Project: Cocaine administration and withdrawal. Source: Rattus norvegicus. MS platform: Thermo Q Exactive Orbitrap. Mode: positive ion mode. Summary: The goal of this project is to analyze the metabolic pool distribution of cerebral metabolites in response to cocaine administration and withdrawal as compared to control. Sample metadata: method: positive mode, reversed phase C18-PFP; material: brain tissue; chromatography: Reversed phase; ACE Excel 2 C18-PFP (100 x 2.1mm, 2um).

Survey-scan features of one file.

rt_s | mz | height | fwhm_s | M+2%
346 | 380.5 | 1.3e5 | 4 | -
352 | 846.5 | 3.9e5 | 23 | -
352 | 810.4 | 2.7e5 | 2 | 14
352 | 414.4 | 2.4e5 | 2 | -
352 | 639.8 | 1.8e5 | 3 | -
353 | 391.1 | 1.8e5 | 2 | -
354 | 381.4 | 1.9e5 | 2 | 11
355 | 376.1 | 5.7e5 | 2 | 6
355 | 388.1 | 2.0e5 | 2 | 14
357 | 180.9 | 1.3e5 | 4 | -
357 | 640.2 | 1.3e5 | 2 | -
358 | 198.9 | 1.8e5 | 4 | -
358 | 417.4 | 4.6e5 | 2 | 6
359 | 454.0 | 2.9e5 | 3 | 10
359 | 805.1 | 1.6e7 | 2 | -
359 | 806.7 | 8.4e6 | 2 | 3
359 | 811.0 | 5.2e6 | 2 | 12
359 | 810.3 | 1.2e6 | 3 | -
359 | 411.6 | 8.1e5 | 3 | -
359 | 620.5 | 5.0e5 | 2 | -
359 | 802.3 | 1.6e5 | 3 | -
359 | 826.6 | 1.6e5 | 2 | 18
360 | 395.1 | 1.1e7 | 2 | 4
360 | 623.5 | 1.9e6 | 1 | -
360 | 621.2 | 4.1e5 | 3 | -
360 | 819.0 | 2.1e5 | 2 | -
360 | 619.4 | 1.8e5 | 2 | -
360 | 898.8 | 1.7e5 | 3 | -
360 | 817.0 | 1.4e5 | 2 | -
360 | 819.7 | 1.9e5 | 3 | -
360 | 818.1 | 1.9e5 | 2 | -
360 | 426.3 | 1.7e5 | 1 | -
360 | 503.2 | 3.1e5 | 2 | -
360 | 505.2 | 1.5e5 | 3 | -
361 | 204.1 | 2.9e5 | 3 | -
362 | 206.7 | 8.6e5 | 3 | -
362 | 328.7 | 7.6e5 | 3 | -
362 | 174.9 | 7.2e5 | 3 | -
362 | 330.7 | 6.5e5 | 3 | -
362 | 326.7 | 6.3e5 | 3 | -
